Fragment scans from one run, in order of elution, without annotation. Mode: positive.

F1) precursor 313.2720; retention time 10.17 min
91.0549   655,
149.0230   999,
205.0850   161,
210.9288   81,
257.2470   43,
295.2385   57,
295.2464   46,
313.2751   624

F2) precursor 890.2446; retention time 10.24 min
579.5280   53,
603.5361   124,
634.4929   49,
872.8408   277,
887.8450   45,
890.2432   999

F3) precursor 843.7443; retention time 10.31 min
184.0721   7,
243.2065   9,
261.2214   20,
265.2713   7,
317.2448   5,
495.4415   9,
499.4567   11,
523.4747   24,
545.4914   7,
551.5060   9,
559.4667   15,
561.4932   9,
565.5179   45,
573.4891   31,
579.5388   10,
587.5026   22,
601.5179   27,
783.4725   6,
825.7324   54,
825.8124   6,
841.0047   21,
843.7347   999

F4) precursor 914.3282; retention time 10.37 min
608.8600   28,
609.8647   325,
610.8728   374,
611.8777   264,
612.8840   153,
613.8903   69,
914.3271   999

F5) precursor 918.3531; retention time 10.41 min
612.8840   290,
613.8893   999,
614.5283   56,
614.8960   524,
918.3482   809

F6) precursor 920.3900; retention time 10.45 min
613.8918   372,
614.8958   898,
615.8988   999,
616.9005   54

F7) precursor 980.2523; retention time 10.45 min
612.8832   35,
613.8898   120,
614.8935   323,
615.8961   326,
631.8500   39,
920.2879   848,
922.3023   381,
980.2596   999

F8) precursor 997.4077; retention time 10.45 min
100.1121   47,
102.1291   10,
611.8743   28,
612.8865   24,
879.7254   11,
937.7097   23,
997.4096   999

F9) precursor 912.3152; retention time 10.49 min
287.2361   19,
563.5002   17,
565.5176   68,
589.5166   32,
591.5333   216,
593.5491   46,
603.5343   45,
607.8527   168,
608.8585   210,
609.8649   195,
610.8712   135,
611.5014   39,
611.8770   89,
612.8831   56,
613.5176   51,
613.8902   28,
625.5170   69,
627.5344   23,
639.5352   34,
894.8616   22,
895.7747   86,
912.3144   999

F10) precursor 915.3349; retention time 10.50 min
609.8653   36,
610.8718   351,
611.8782   382,
612.8842   232,
613.8900   88,
915.3333   999

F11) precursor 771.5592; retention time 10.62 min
184.0735   39,
343.1942   514,
369.3497   147,
403.2140   33,
696.5698   51,
771.5577   999

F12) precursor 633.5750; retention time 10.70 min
111.1157   10,
252.2675   20,
264.2686   220,
265.0057   16,
265.2725   194,
279.2895   12,
282.2788   32,
283.2829   29,
603.6298   17,
615.6209   84,
631.5850   10,
633.5798   999

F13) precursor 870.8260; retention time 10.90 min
579.5331   35,
580.5367   117,
581.5397   337,
582.5432   446,
583.5466   266,
601.5157   22,
870.8284   999

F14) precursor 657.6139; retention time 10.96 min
135.1167   9,
147.1170   25,
161.1341   12,
243.2095   8,
288.2724   9,
289.2705   195,
369.3517   125,
370.3552   18,
655.5254   11,
657.6141   999

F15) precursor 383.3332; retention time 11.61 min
301.1405   975,
301.2118   44,
302.1438   67,
383.3307   999

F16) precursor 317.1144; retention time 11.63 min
82.9497   34,
88.1144   28,
98.9767   42,
105.0318   23,
131.0852   26,
140.9570   18,
196.8411   21,
256.9662   323,
256.9964   48,
257.0711   24,
257.2431   24,
258.2537   24,
274.9745   116,
298.8953   26,
299.1625   39,
317.1154   999

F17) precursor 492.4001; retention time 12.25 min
102.1282   999,
363.1731   48,
475.2958   75,
492.4022   312

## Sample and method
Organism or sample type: Ovis aries
Sample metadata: material: plasma; dose: low; treatment: gestational BPA
Title: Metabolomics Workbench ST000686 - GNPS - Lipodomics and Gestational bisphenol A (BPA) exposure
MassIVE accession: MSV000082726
